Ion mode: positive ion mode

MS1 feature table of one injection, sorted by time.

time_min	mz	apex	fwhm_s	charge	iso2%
1.69	162.007	4.6e3	58	-	-
1.69	129.979	3.6e3	2	-	-
1.69	185.561	3.6e3	9	-	-
1.69	307.911	3.4e3	3	-	-
1.70	279.089	5.8e3	4	-	-
1.70	357.079	3.5e3	23	-	-
1.70	220.169	3.2e3	8	-	-
1.70	195.961	5.5e3	18	-	-
1.71	232.927	5.5e3	16	-	-
1.71	290.945	9.5e3	53	-	-
1.72	187.056	6.0e3	52	-	-
1.72	160.987	1.6e4	62	-	-
1.72	273.955	1.5e4	15	-	-
1.72	203.034	9.7e3	52	-	-
1.72	220.023	8.2e3	14	-	-
1.72	257.975	7.2e3	17	-	-
1.72	130.016	4.0e3	5	-	-
1.72	220.166	3.4e3	6	-	-
1.74	218.151	1.2e4	13	-	-
1.74	118.123	1.0e4	50	1	-
1.74	279.910	3.9e3	11	1	-
1.75	79.019	7.9e3	51	-	-
1.75	220.026	7.9e3	2	-	-
1.75	126.990	4.2e3	10	-	-
1.75	239.966	3.8e3	13	-	-
1.75	308.956	3.0e3	17	-	-
1.76	245.099	7.9e3	2	1	-
1.76	145.002	4.2e3	10	-	-
1.76	245.102	7.1e3	5	-	-
1.76	334.025	4.5e3	3	2	-
1.76	112.050	4.5e3	1	-	-
1.77	293.074	6.9e3	4	1	-
1.77	275.077	3.5e3	4	-	-
1.77	134.118	1.3e4	8	1	-
1.77	88.024	3.2e3	52	-	-
1.78	123.053	8.4e3	2	-	-
1.78	189.068	5.0e3	4	1	-
1.78	307.906	3.1e3	3	-	-
1.81	255.945	8.4e3	5	-	-
1.81	364.099	4.9e3	3	-	-
1.81	630.084	4.8e3	3	1	-
1.81	285.667	3.8e3	2	-	-
1.82	126.990	4.5e3	6	-	-
1.82	417.201	4.4e3	2	2	-
1.82	636.084	3.6e3	3	-	-
1.82	307.908	3.2e3	4	-	-
1.82	412.253	3.2e3	3	1	-
1.83	257.975	6.6e3	9	-	-
1.83	255.010	3.3e3	3	-	-
1.83	192.066	4.4e3	3	-	-
1.84	255.942	8.3e3	4	-	-
1.85	272.936	5.4e3	3	-	-
1.85	239.966	4.3e3	4	-	-
1.85	218.977	4.8e3	4	-	-
1.86	167.013	9.9e3	52	-	-
1.86	351.165	7.4e3	2	2	-
1.86	323.180	6.7e3	3	2	-
1.86	274.965	3.3e3	3	-	-
1.86	309.663	3.3e3	3	-	-
1.87	388.007	8.1e3	2	2	-
1.87	358.207	4.9e3	2	3	-
1.87	334.518	4.9e3	2	-	-
1.87	124.087	4.1e3	6	-	-
1.87	327.559	4.0e3	2	-	-
1.87	349.714	3.3e3	2	-	-
1.87	327.059	2.1e4	2	-	-
1.87	136.062	1.6e4	2	-	-
1.87	653.108	1.4e4	2	-	-
1.87	630.080	8.7e3	2	1	-
1.87	338.047	7.9e3	2	2	-
1.87	397.013	6.3e3	2	-	-
1.87	355.540	5.4e3	2	-	-
1.87	330.060	4.9e3	2	-	-
1.87	691.062	4.7e3	2	-	-
1.87	195.960	4.1e3	9	-	-
1.87	668.028	3.6e3	3	-	-
1.87	380.021	3.5e3	3	-	-
1.87	396.504	3.2e3	2	-	-
1.88	556.001	9.8e3	2	-	-
1.88	518.059	5.9e3	2	1	-
1.88	268.103	3.0e3	5	-	-
1.88	478.109	3.0e3	2	-	-
1.88	550.117	1.6e4	2	1	-
1.88	335.058	9.2e3	2	2	-
1.88	153.040	8.5e3	2	-	-
1.88	518.052	6.8e3	3	1	-
1.88	363.034	5.7e3	3	-	-
1.88	324.058	5.0e3	2	-	-
1.88	420.080	3.7e3	2	-	-
1.88	396.003	3.6e3	2	-	-
1.88	588.067	3.2e3	2	-	-
1.88	405.011	3.0e3	2	-	-
1.89	294.538	8.7e3	2	-	-
1.89	659.235	5.8e3	4	1	-
1.89	363.039	5.5e3	3	-	-
1.89	656.372	4.2e3	2	-	-
1.89	678.350	3.0e3	2	-	-
1.89	498.552	3.0e3	2	2	-
1.89	263.071	1.8e4	3	-	-
1.89	358.699	1.2e4	2	2	-
